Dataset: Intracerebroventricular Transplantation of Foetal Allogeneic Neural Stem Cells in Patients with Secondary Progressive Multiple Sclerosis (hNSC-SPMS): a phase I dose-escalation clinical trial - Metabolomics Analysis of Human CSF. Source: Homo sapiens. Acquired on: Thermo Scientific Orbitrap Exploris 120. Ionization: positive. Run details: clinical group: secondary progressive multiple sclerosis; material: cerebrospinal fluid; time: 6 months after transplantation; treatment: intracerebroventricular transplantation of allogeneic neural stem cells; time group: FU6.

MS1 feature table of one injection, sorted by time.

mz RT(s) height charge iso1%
780.194 222 6.9e5 - -
727.144 222 7.6e4 1 65
485.381 222 6.0e4 - -
332.288 222 5.8e4 - -
319.299 222 8.8e4 - -
808.225 222 8.2e4 1 80
892.231 222 7.4e4 - -
746.154 222 7.5e4 - -
67.042 222 6.8e4 - -
769.116 222 5.1e4 - -
645.454 223 2.6e5 1 44
769.164 223 8.0e4 - -
542.122 223 7.9e4 - -
116.144 223 5.9e4 - -
403.233 223 8.9e5 1 25
463.131 223 4.6e5 - -
331.284 223 3.0e5 - -
313.274 223 2.3e5 - -
890.234 223 1.7e5 - -
149.045 223 1.1e5 - -
171.149 223 8.2e4 - -
112.018 223 5.3e4 - -
429.089 223 2.9e5 1 39
448.117 223 7.8e4 - -
297.082 223 7.7e5 - -
849.176 223 7.3e5 - -
503.108 223 6.1e5 1 42
299.062 223 5.0e5 - -
389.112 223 4.9e5 1 20
725.163 223 4.3e5 1 72
766.164 223 3.6e5 - -
322.078 223 3.4e5 - -
767.163 223 3.2e5 1 49
248.059 223 3.2e5 - -
535.171 223 2.7e5 - -
281.051 223 2.1e5 - -
359.029 223 1.9e5 - -
382.045 223 1.6e5 - -
871.158 223 1.5e5 1 36
751.143 223 1.2e5 - -
728.161 223 1.2e5 - -
299.079 223 1.2e5 - -
300.061 223 1.1e5 - -
190.071 223 9.0e4 - -
447.100 223 6.4e4 - -
601.429 224 6.4e5 1 33
917.165 224 4.4e5 1 85
851.172 224 3.2e5 1 49
308.026 224 1.9e5 - -
790.247 224 1.3e5 - -
79.029 224 1.0e5 - -
792.248 224 9.8e4 - -
809.261 224 1.2e5 - -
791.247 224 1.1e5 - -
415.037 224 9.3e4 - -
727.163 224 1.7e5 - -
765.159 224 1.7e5 - -
505.105 224 1.4e5 - -
373.081 224 9.7e4 - -
807.165 224 3.7e5 - -
873.155 224 1.2e5 - -
298.082 224 1.1e5 - -
552.448 225 9.7e4 - -
88.076 225 7.8e4 - -
704.193 225 8.7e5 1 62
669.157 225 4.6e5 1 59
850.175 225 4.3e5 - -
827.243 225 1.0e5 - -
747.192 225 9.7e4 - -
809.222 225 9.2e4 - -
734.223 225 8.4e4 - -
732.223 225 1.5e5 - -
808.169 225 1.5e5 - -
745.154 225 1.4e5 1 53
261.131 225 1.1e5 - -
508.421 225 7.9e4 - -
872.159 225 7.5e4 - -
407.567 225 6.4e4 - -
373.105 225 5.2e4 - -
305.157 225 4.9e4 - -
780.193 226 3.6e5 - -
170.096 226 1.0e5 - -
141.102 226 1.6e5 - -
174.128 226 1.5e5 - -
110.522 226 1.0e5 - -
582.208 226 9.6e4 - -
291.193 226 7.0e4 - -
270.978 226 1.6e5 - -
158.096 226 1.4e5 - -
538.164 226 9.8e4 - -
293.209 226 9.0e4 - -
703.215 226 8.6e4 - -
184.986 226 8.2e4 - -
296.943 226 7.9e4 - -
307.188 226 7.4e4 - -
817.280 226 6.7e4 - -
320.864 226 6.7e4 - -
229.141 226 6.6e4 - -
229.137 226 6.3e4 - -
83.060 227 8.5e5 - -
124.087 227 5.7e5 - -
536.165 227 3.2e5 - -
87.092 227 2.7e5 - -
101.071 227 2.5e5 - -
367.246 227 1.1e5 - -
615.140 227 7.3e4 - -
101.108 227 7.2e4 - -
216.923 227 7.9e5 - -
472.902 227 7.8e5 - -
744.853 227 5.6e5 1 11
420.885 227 5.3e5 - -
488.872 227 4.7e5 - -
872.832 227 4.5e5 - -
676.865 227 4.4e5 - -
556.860 227 4.2e5 - -
352.898 227 3.6e5 - -
624.848 227 3.5e5 - -
760.823 227 3.4e5 - -
692.835 227 3.3e5 - -
541.121 227 2.6e5 - -
610.185 227 2.5e5 - -
218.920 227 2.4e5 - -
411.094 227 2.2e5 - -
948.814 227 2.2e5 - -
828.811 227 2.0e5 - -
490.869 227 1.9e5 - -
422.882 227 1.8e5 - -
135.003 227 1.8e5 - -
611.184 227 1.6e5 1 56
105.043 227 1.6e5 - -
542.122 227 1.6e5 - -
896.797 227 1.4e5 - -
354.895 227 1.3e5 - -
284.910 227 1.3e5 - -
558.857 227 1.3e5 - -
217.105 227 1.3e5 - -
961.813 227 1.2e5 - -
855.208 227 1.1e5 - -
353.266 227 9.8e4 - -
782.567 227 8.8e4 - -
598.848 227 7.8e4 - -
527.392 227 7.8e4 - -
319.224 227 7.1e4 - -
267.978 227 5.6e4 - -
321.240 227 5.3e4 - -
707.170 227 5.6e5 1 62
804.845 227 3.3e5 - -
940.820 227 2.9e5 - -
880.826 227 2.7e5 - -
736.858 227 2.6e5 - -
336.326 227 2.4e5 1 23
974.814 227 2.3e5 - -
859.833 227 2.2e5 - -
84.081 227 1.8e5 - -
791.846 227 1.7e5 - -
927.820 227 1.6e5 - -
694.832 227 1.4e5 - -
812.839 227 1.3e5 - -
383.204 227 1.0e5 - -
84.044 227 1.0e5 - -
668.870 227 1.0e5 - -
668.178 227 9.5e4 - -
80.948 227 8.4e4 - -
737.361 227 7.1e4 - -
819.258 227 6.9e4 - -
628.195 227 8.0e5 - -
118.123 227 1.7e5 - -
413.885 227 1.7e5 - -
537.167 227 1.6e5 - -
317.903 227 1.5e5 - -
590.267 227 1.3e5 - -
248.164 227 1.2e5 - -
277.910 227 1.1e5 - -
723.859 227 1.1e5 - -
810.600 227 8.7e4 - -
813.685 227 8.4e4 - -
611.169 227 6.3e4 - -
230.140 228 8.5e5 - -
538.145 228 5.5e5 1 42
105.954 228 5.2e5 - -
88.112 228 4.0e5 - -
213.142 228 3.6e5 - -
216.019 228 3.4e5 - -
165.113 228 3.3e5 - -
945.201 228 3.3e5 1 87
145.979 228 3.2e5 - -
575.106 228 2.6e5 - -
130.159 228 2.5e5 - -
116.144 228 2.3e5 - -
242.925 228 2.2e5 - -
194.118 228 1.9e5 - -
249.915 228 1.8e5 - -
289.177 228 1.7e5 - -
153.139 228 1.5e5 - -
481.873 228 1.3e5 - -
345.898 228 1.3e5 - -
269.211 228 1.2e5 - -
372.882 228 8.4e5 - -
440.869 228 7.1e5 - -
649.125 228 5.5e5 1 52
